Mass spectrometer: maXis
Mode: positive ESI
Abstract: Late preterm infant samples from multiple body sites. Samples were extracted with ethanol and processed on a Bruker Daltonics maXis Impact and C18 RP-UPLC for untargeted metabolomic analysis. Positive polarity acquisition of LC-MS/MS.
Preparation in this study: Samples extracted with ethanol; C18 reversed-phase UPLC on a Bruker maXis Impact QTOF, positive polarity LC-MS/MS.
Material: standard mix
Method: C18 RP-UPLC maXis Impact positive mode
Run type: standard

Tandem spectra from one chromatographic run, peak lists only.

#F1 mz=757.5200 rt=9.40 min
757.521 100
337.106 4

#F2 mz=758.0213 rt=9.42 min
758.019 100
756.506 12
117.089 4

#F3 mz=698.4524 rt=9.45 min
698.449 100
337.100 9
365.136 8
675.448 7
675.945 6
384.322 5

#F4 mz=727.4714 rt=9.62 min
727.472 100
704.466 5

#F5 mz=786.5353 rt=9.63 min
786.540 100
337.103 7

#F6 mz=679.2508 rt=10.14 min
365.137 100
337.108 49
366.142 25
338.107 12
677.397 8

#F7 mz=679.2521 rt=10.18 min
365.136 100
337.106 47
366.139 24
338.109 11
677.414 10
288.882 6
367.142 6
190.899 4

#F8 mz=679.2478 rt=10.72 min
365.137 100
337.106 74
366.139 36
338.105 16
288.881 13
677.405 12
290.874 7
252.860 7

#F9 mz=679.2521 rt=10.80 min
365.136 100
337.105 42
366.141 20
338.112 10
288.881 9
677.403 9
367.146 6
290.877 3

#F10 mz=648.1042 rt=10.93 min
337.104 100
648.105 57
338.108 14

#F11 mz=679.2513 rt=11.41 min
365.135 100
337.105 49
366.140 28
677.410 9
338.106 8
288.875 4
496.332 3

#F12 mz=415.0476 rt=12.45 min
149.060 100
105.033 28
283.026 23
239.000 18
212.983 12
150.984 10
150.061 7
195.010 6
220.991 5
168.996 5
265.015 5
230.993 4
240.003 4
284.030 3
194.975 3
